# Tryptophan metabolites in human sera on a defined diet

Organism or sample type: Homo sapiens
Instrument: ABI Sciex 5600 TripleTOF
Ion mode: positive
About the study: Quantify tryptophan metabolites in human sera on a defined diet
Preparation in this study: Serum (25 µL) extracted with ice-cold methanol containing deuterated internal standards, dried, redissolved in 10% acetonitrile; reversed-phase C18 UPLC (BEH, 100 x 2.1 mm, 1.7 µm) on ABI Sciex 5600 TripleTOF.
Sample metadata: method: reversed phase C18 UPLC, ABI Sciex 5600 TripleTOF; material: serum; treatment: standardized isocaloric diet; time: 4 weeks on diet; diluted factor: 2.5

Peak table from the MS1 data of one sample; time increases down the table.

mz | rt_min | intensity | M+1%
470.426 | 13.38 | 8.3e2 | -
439.321 | 13.42 | 4.3e3 | 26
476.353 | 13.42 | 3.0e3 | -
454.340 | 13.42 | 2.6e3 | 45
353.272 | 13.42 | 2.3e3 | -
399.319 | 13.42 | 2.2e3 | -
275.193 | 13.42 | 1.8e3 | -
498.373 | 13.42 | 1.3e3 | 59
483.354 | 13.42 | 9.6e2 | 25
473.879 | 13.42 | 9.4e2 | 65
480.369 | 13.42 | 8.5e2 | -
476.858 | 13.42 | 8.4e2 | -
428.426 | 13.46 | 1.0e4 | 28
382.318 | 13.46 | 4.3e3 | -
431.352 | 13.46 | 3.3e3 | 26
331.301 | 13.46 | 1.4e3 | -
414.320 | 13.46 | 1.1e3 | -
270.274 | 13.46 | 1.0e3 | -
451.861 | 13.46 | 1.0e3 | 54
443.346 | 13.46 | 9.3e2 | -
294.276 | 13.49 | 5.8e3 | 27
316.261 | 13.49 | 5.2e3 | 28
432.322 | 13.49 | 2.2e3 | 40
410.308 | 13.49 | 2.2e3 | 47
388.292 | 13.49 | 1.8e3 | 27
437.305 | 13.49 | 9.3e2 | -
485.370 | 13.53 | 4.7e4 | 30
271.236 | 13.53 | 3.1e3 | -
413.188 | 13.53 | 2.9e3 | -
358.325 | 13.53 | 1.9e3 | -
454.444 | 13.53 | 1.3e3 | -
280.295 | 13.57 | 5.4e4 | 20
320.293 | 13.57 | 2.3e4 | 20
263.266 | 13.57 | 7.7e3 | 19
245.253 | 13.57 | 2.6e3 | -
307.298 | 13.57 | 1.7e3 | 24
229.169 | 13.57 | 1.1e3 | -
293.244 | 13.57 | 8.4e2 | -
494.384 | 13.61 | 4.4e4 | 38
411.322 | 13.61 | 1.3e4 | 29
371.324 | 13.61 | 5.9e3 | -
228.220 | 13.65 | 1.8e3 | 15
339.254 | 13.65 | 1.3e3 | -
483.366 | 13.69 | 3.2e3 | 51
337.293 | 13.69 | 2.1e3 | -
472.372 | 13.69 | 1.3e3 | 49
453.338 | 13.69 | 1.3e3 | -
361.317 | 13.69 | 1.2e3 | -
214.203 | 13.69 | 9.4e2 | 20
482.383 | 13.72 | 4.2e4 | -
318.277 | 13.72 | 1.4e4 | 23
461.349 | 13.72 | 4.4e3 | 41
439.332 | 13.72 | 3.3e3 | 44
480.886 | 13.72 | 1.9e3 | 50
458.870 | 13.72 | 1.8e3 | 54
450.355 | 13.72 | 1.6e3 | 47
436.853 | 13.72 | 1.2e3 | 39
257.255 | 13.76 | 1.3e3 | -
478.352 | 13.80 | 3.8e4 | 23
499.387 | 13.80 | 1.4e3 | -
279.677 | 13.84 | 1.4e3 | -
336.289 | 13.88 | 8.5e3 | -
417.315 | 13.88 | 1.8e3 | 28
489.401 | 13.88 | 1.4e3 | -
395.298 | 13.88 | 1.3e3 | 36
455.351 | 13.88 | 9.2e2 | -
414.319 | 13.92 | 1.2e3 | -
496.400 | 13.95 | 1.3e5 | -
497.404 | 13.95 | 7.2e4 | 19
277.247 | 13.95 | 1.8e3 | -
295.259 | 13.95 | 1.6e3 | -
296.292 | 13.99 | 2.2e4 | 24
318.276 | 13.99 | 1.7e4 | 22
490.373 | 13.99 | 4.3e3 | 51
279.262 | 13.99 | 2.5e3 | -
425.339 | 13.99 | 2.2e3 | -
479.380 | 13.99 | 1.9e3 | 56
487.895 | 13.99 | 1.9e3 | 63
369.395 | 14.03 | 3.4e4 | 32
468.357 | 14.03 | 3.9e3 | 55
457.363 | 14.03 | 1.9e3 | 14
235.194 | 14.03 | 1.6e3 | -
241.205 | 14.03 | 1.5e3 | -
433.374 | 14.03 | 8.8e2 | -
446.367 | 14.03 | 8.3e2 | 54
451.284 | 14.07 | 6.8e3 | 24
465.877 | 14.07 | 1.5e3 | 54
446.340 | 14.11 | 3.0e3 | 41
443.861 | 14.11 | 1.1e3 | 53
496.399 | 14.15 | 1.1e5 | -
497.402 | 14.15 | 9.6e4 | -
499.407 | 14.15 | 7.3e3 | -
454.347 | 14.15 | 3.0e3 | -
478.386 | 14.15 | 2.5e3 | -
365.178 | 14.22 | 1.4e3 | 24
474.371 | 14.22 | 8.9e2 | -
465.302 | 14.26 | 1.0e4 | -
443.317 | 14.26 | 5.1e3 | -
413.316 | 14.26 | 3.4e3 | -
401.335 | 14.26 | 2.1e3 | 18
281.280 | 14.26 | 2.1e3 | 29
424.324 | 14.26 | 1.9e3 | 34
371.402 | 14.26 | 1.6e3 | -
447.402 | 14.26 | 1.2e3 | -
461.345 | 14.26 | 1.1e3 | -
402.308 | 14.26 | 9.6e2 | 45
320.292 | 14.30 | 1.1e4 | 26
298.307 | 14.30 | 7.9e3 | 23
445.367 | 14.30 | 1.5e3 | -
334.289 | 14.30 | 9.8e2 | -
335.164 | 14.34 | 9.8e3 | -
205.107 | 14.34 | 2.5e3 | -
313.179 | 14.34 | 2.4e3 | 25
149.037 | 14.34 | 1.7e3 | -
497.884 | 14.34 | 1.4e3 | 79
477.377 | 14.34 | 1.4e3 | -
303.266 | 14.34 | 1.2e3 | -
393.271 | 14.34 | 1.1e3 | -
494.902 | 14.34 | 1.1e3 | 92
480.367 | 14.38 | 4.7e3 | -
219.197 | 14.38 | 1.2e3 | 21
486.388 | 14.38 | 1.1e3 | 59
284.326 | 14.41 | 1.0e4 | 20
481.372 | 14.41 | 4.5e3 | -
438.350 | 14.41 | 3.9e3 | 23
480.403 | 14.45 | 2.0e4 | 21
298.308 | 14.45 | 1.1e4 | -
280.687 | 14.45 | 2.4e3 | 28
339.338 | 14.45 | 9.4e2 | -
482.419 | 14.49 | 2.6e4 | 26
320.293 | 14.53 | 1.2e4 | -
280.295 | 14.53 | 9.4e3 | -
308.329 | 14.53 | 7.5e3 | 19
301.175 | 14.53 | 4.1e3 | 18
348.327 | 14.53 | 3.6e3 | 24
463.288 | 14.53 | 2.8e3 | -
263.265 | 14.53 | 1.7e3 | 21
445.347 | 14.53 | 1.5e3 | -
364.323 | 14.53 | 1.3e3 | 33
287.232 | 14.53 | 1.2e3 | -
449.344 | 14.57 | 2.6e3 | -
489.342 | 14.57 | 2.2e3 | 25
453.348 | 14.57 | 2.0e3 | 40
475.365 | 14.57 | 1.7e3 | 49
283.274 | 14.57 | 9.7e2 | -
431.331 | 14.61 | 1.1e3 | -
479.320 | 14.64 | 9.1e3 | -
465.339 | 14.64 | 3.9e3 | 36
457.335 | 14.64 | 3.8e3 | 44
413.315 | 14.64 | 3.8e3 | -
425.341 | 14.64 | 3.7e3 | 28
407.327 | 14.64 | 2.1e3 | 28
364.326 | 14.64 | 1.4e3 | 30
474.363 | 14.64 | 1.3e3 | -
257.275 | 14.64 | 1.1e3 | 16
60.048 | 14.68 | 1.7e3 | -
464.369 | 14.72 | 2.4e3 | 28
214.202 | 14.72 | 1.7e3 | -
467.356 | 14.72 | 9.6e2 | -
485.374 | 14.72 | 8.6e2 | -
479.319 | 14.80 | 1.1e4 | 29
457.335 | 14.80 | 7.5e3 | -
474.363 | 14.80 | 2.0e3 | -
478.385 | 14.80 | 1.8e3 | -
414.319 | 14.80 | 1.7e3 | -
389.313 | 14.80 | 1.6e3 | 20
122.107 | 14.80 | 1.5e3 | -
200.185 | 14.80 | 1.5e3 | -
219.198 | 14.80 | 1.2e3 | 14
411.819 | 14.80 | 1.1e3 | -
392.334 | 14.80 | 9.3e2 | -
305.191 | 14.80 | 8.8e2 | -
324.327 | 14.84 | 3.3e3 | 25
228.256 | 14.87 | 1.2e4 | 17
346.311 | 14.87 | 2.6e3 | 34
494.420 | 14.87 | 1.8e3 | -
407.288 | 14.87 | 1.1e3 | 24
493.397 | 14.87 | 8.3e2 | 42
214.202 | 14.91 | 1.1e4 | -
212.186 | 14.91 | 3.1e3 | -
197.174 | 14.91 | 3.0e3 | -
195.158 | 14.91 | 1.3e3 | -
149.146 | 14.91 | 9.0e2 | -
451.219 | 14.95 | 5.0e3 | 22
473.204 | 14.95 | 2.1e3 | 21
352.286 | 14.99 | 1.7e4 | 21
170.134 | 14.99 | 4.8e3 | -
194.135 | 14.99 | 3.5e3 | -
306.275 | 14.99 | 2.3e3 | -
109.110 | 14.99 | 2.2e3 | -
312.288 | 14.99 | 1.2e3 | -
375.365 | 14.99 | 1.0e3 | 23
324.326 | 15.03 | 1.7e3 | 31
346.312 | 15.03 | 1.3e3 | -
401.337 | 15.07 | 2.1e3 | -
483.382 | 15.10 | 9.0e2 | 35
493.337 | 15.18 | 1.7e4 | 31
471.353 | 15.18 | 9.1e3 | 29
489.385 | 15.18 | 8.3e2 | -
278.278 | 15.22 | 1.6e3 | -
254.276 | 15.26 | 2.0e4 | 23
352.287 | 15.26 | 1.1e4 | 20
194.135 | 15.26 | 3.8e3 | -
172.150 | 15.26 | 3.2e3 | -
401.336 | 15.26 | 2.6e3 | 29
306.275 | 15.26 | 2.5e3 | -
441.336 | 15.26 | 2.4e3 | -
155.121 | 15.26 | 2.3e3 | -
109.110 | 15.26 | 1.1e3 | -
409.305 | 15.30 | 1.6e3 | -
410.811 | 15.30 | 1.0e3 | 72
310.346 | 15.33 | 3.0e3 | 22
447.399 | 15.33 | 1.4e3 | 27
315.209 | 15.37 | 2.0e3 | 29
312.361 | 15.37 | 1.4e3 | 28
416.365 | 15.37 | 1.3e3 | -
331.300 | 15.37 | 1.2e3 | 27
482.383 | 15.41 | 1.2e4 | -
309.239 | 15.41 | 1.3e3 | -
254.276 | 15.49 | 6.5e3 | 23
421.307 | 15.56 | 2.5e3 | -
473.403 | 15.56 | 2.0e3 | 26
429.371 | 15.56 | 1.9e3 | -
385.339 | 15.56 | 9.3e2 | 25
410.813 | 15.56 | 9.2e2 | 40
489.414 | 15.56 | 8.6e2 | 31
427.357 | 15.56 | 8.3e2 | 37
247.269 | 15.64 | 1.6e3 | 25
283.295 | 15.68 | 9.2e3 | 22
265.282 | 15.68 | 7.0e3 | 22
331.301 | 15.68 | 1.0e3 | 24
451.220 | 15.72 | 1.1e4 | 22
473.204 | 15.72 | 4.3e3 | 25
242.274 | 15.72 | 3.4e3 | -
326.343 | 15.72 | 1.9e3 | 22
495.189 | 15.72 | 9.9e2 | -
485.370 | 15.79 | 1.2e4 | 32
469.446 | 15.79 | 4.8e3 | 31
491.430 | 15.79 | 2.8e3 | 32
336.365 | 15.79 | 2.3e3 | 31
264.270 | 15.79 | 2.0e3 | -
376.363 | 15.79 | 1.7e3 | 25
449.204 | 15.83 | 4.1e3 | 21
348.328 | 15.83 | 2.4e3 | 24
308.330 | 15.83 | 1.5e3 | -
471.189 | 15.83 | 1.0e3 | -
467.356 | 15.87 | 1.2e3 | -
487.399 | 15.91 | 1.1e3 | -
466.386 | 15.95 | 8.1e3 | 35
488.371 | 15.95 | 1.0e3 | -
245.253 | 15.99 | 2.5e3 | 22
56.053 | 15.99 | 1.7e3 | -
280.295 | 16.02 | 6.1e4 | 29
263.266 | 16.02 | 9.0e3 | 26
302.280 | 16.02 | 2.9e3 | -
341.345 | 16.10 | 8.5e2 | 25
370.355 | 16.18 | 1.5e3 | -
268.293 | 16.22 | 3.9e3 | 22
255.225 | 16.22 | 1.7e3 | 37
352.363 | 16.25 | 9.6e2 | 29
374.347 | 16.25 | 9.2e2 | -
343.327 | 16.29 | 2.3e3 | 47
122.107 | 16.33 | 1.2e3 | -
336.820 | 16.37 | 3.9e3 | -
303.268 | 16.37 | 2.4e3 | 22
283.296 | 16.37 | 1.4e3 | 21
499.389 | 16.45 | 2.0e3 | -
355.328 | 16.45 | 1.0e3 | 35
336.319 | 16.48 | 5.9e3 | 19
380.323 | 16.48 | 2.1e3 | 33
184.092 | 16.48 | 1.2e3 | 11
268.294 | 16.48 | 1.1e3 | 27
435.325 | 16.52 | 9.7e2 | 27
487.420 | 16.60 | 1.6e3 | 38
228.221 | 16.60 | 8.5e2 | -
279.264 | 16.64 | 1.2e4 | 23
338.382 | 16.64 | 8.7e3 | 24
443.388 | 16.64 | 1.4e3 | 29
399.358 | 16.64 | 9.4e2 | -
437.340 | 16.68 | 3.3e3 | 27
415.354 | 16.68 | 1.9e3 | -
397.343 | 16.68 | 9.8e2 | -
469.445 | 16.68 | 9.2e2 | 49
329.310 | 16.75 | 7.3e3 | 43
465.413 | 16.79 | 1.6e3 | 30
425.414 | 16.79 | 1.6e3 | -
256.291 | 16.87 | 2.3e5 | 26
255.486 | 16.87 | 3.2e3 | -
278.278 | 16.87 | 1.9e3 | -
380.323 | 16.91 | 2.2e3 | 23
393.343 | 16.91 | 2.2e3 | -
419.367 | 16.91 | 1.6e3 | -
375.334 | 16.91 | 1.2e3 | -
493.449 | 16.91 | 1.1e3 | -
413.316 | 17.02 | 2.8e4 | 27
391.331 | 17.02 | 1.5e4 | 29
436.395 | 17.02 | 1.1e3 | 35
399.373 | 17.06 | 4.3e3 | 32
279.191 | 17.10 | 2.5e3 | 24
149.038 | 17.10 | 2.3e3 | 11
261.177 | 17.10 | 1.8e3 | 19
352.259 | 17.10 | 1.6e3 | -
478.387 | 17.10 | 1.4e3 | -
354.256 | 17.10 | 1.3e3 | -
113.142 | 17.10 | 1.1e3 | 11
280.295 | 17.10 | 1.1e3 | -
429.372 | 17.10 | 9.2e2 | -
167.051 | 17.10 | 8.5e2 | 10
54.012 | 17.17 | 8.3e3 | -
398.811 | 17.25 | 1.4e3 | 54
265.282 | 17.44 | 1.6e4 | 16
281.422 | 17.44 | 4.9e3 | -
247.269 | 17.44 | 4.6e3 | 16
304.296 | 17.44 | 4.4e3 | 22
282.310 | 17.48 | 4.4e5 | 26
329.286 | 17.48 | 2.8e3 | -
269.257 | 17.56 | 5.8e3 | 17
237.246 | 17.60 | 3.5e3 | 28
255.260 | 17.60 | 2.6e3 | 24
398.811 | 17.60 | 2.4e3 | -
478.387 | 17.60 | 1.6e3 | 27
370.397 | 17.60 | 1.2e3 | 11
390.820 | 17.60 | 9.8e2 | 35
490.416 | 17.60 | 8.8e2 | -
449.417 | 17.60 | 8.7e2 | -
467.429 | 17.60 | 8.6e2 | -
447.432 | 17.60 | 8.4e2 | -
122.107 | 17.63 | 1.0e3 | -
283.016 | 17.75 | 2.7e3 | -
283.314 | 17.79 | 8.1e4 | -
304.297 | 17.79 | 2.5e3 | -
282.310 | 17.83 | 1.5e5 | -
56.052 | 17.86 | 1.6e3 | -
265.282 | 17.90 | 1.2e4 | 25
284.317 | 17.90 | 8.2e3 | -
247.269 | 17.90 | 5.6e3 | 15
281.422 | 17.90 | 3.2e3 | -
160.632 | 17.90 | 9.5e2 | -
305.283 | 18.02 | 1.3e4 | 22
287.268 | 18.02 | 1.6e3 | -
184.092 | 18.21 | 1.6e3 | 11
343.327 | 18.29 | 1.9e4 | 47
371.310 | 18.32 | 9.6e2 | 52
270.309 | 18.40 | 2.6e3 | 17
263.266 | 18.44 | 1.4e4 | 20
281.279 | 18.44 | 1.3e4 | 23
413.316 | 18.44 | 2.7e3 | 30
245.253 | 18.44 | 2.6e3 | 25
331.302 | 18.59 | 1.9e3 | 32
308.330 | 18.67 | 9.2e2 | 31
369.396 | 18.98 | 2.8e3 | 30
478.388 | 18.98 | 1.4e3 | -
357.345 | 18.98 | 1.4e3 | 61
399.313 | 18.98 | 1.3e3 | 44
411.820 | 19.01 | 1.5e3 | 50
342.319 | 19.05 | 4.8e3 | 59
370.302 | 19.05 | 8.6e2 | 55
408.358 | 19.09 | 2.5e3 | 27
226.205 | 19.09 | 1.9e3 | 16
228.220 | 19.09 | 1.9e3 | 16
